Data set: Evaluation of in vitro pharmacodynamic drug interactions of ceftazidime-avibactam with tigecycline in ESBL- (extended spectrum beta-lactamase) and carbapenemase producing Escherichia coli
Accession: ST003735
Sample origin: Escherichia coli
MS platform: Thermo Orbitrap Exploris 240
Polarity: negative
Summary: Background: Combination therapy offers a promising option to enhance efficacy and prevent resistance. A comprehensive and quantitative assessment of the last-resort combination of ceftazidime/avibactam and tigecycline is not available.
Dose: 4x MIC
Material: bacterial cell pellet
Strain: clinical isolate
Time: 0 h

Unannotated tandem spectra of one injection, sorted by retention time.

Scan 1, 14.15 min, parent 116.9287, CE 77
peakList = {73.030: 9, 75.071: 2, 78.016: 2, 99.926: 33, 111.058: 1, 116.929: 100}

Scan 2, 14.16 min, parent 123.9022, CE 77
peakList = {59.646: 6, 65.133: 5, 96.168: 5, 123.902: 100}

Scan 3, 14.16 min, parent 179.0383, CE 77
peakList = {52.070: 10, 77.082: 9, 96.970: 13, 136.100: 100}

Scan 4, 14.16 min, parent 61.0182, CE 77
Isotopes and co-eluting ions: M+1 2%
peakList = {60.993: 1, 61.018: 100}

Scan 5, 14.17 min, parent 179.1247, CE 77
peakList = {42.018: 5, 96.970: 4, 136.100: 100, 147.933: 4, 179.125: 7}

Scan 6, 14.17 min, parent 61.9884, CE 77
peakList = {45.994: 6, 61.988: 100}

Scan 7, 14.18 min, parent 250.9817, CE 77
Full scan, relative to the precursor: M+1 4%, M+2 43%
peakList = {54.177: 81, 67.933: 89, 69.375: 98, 75.743: 85, 82.157: 78, 83.041: 85, 86.347: 83, 154.101: 96, 154.432: 100}

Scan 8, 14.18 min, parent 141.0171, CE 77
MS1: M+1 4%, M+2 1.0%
peakList = {59.014: 100}

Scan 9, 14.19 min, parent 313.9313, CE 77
peakList = {51.102: 10, 61.988: 100, 73.813: 9, 79.682: 9, 82.520: 10, 115.414: 9, 137.038: 10}

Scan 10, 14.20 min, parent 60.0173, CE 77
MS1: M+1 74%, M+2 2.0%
peakList = {60.017: 100}

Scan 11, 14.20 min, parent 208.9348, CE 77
peakList = {67.093: 96, 149.109: 100}

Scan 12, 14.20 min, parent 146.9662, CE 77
peakList = {61.988: 100}
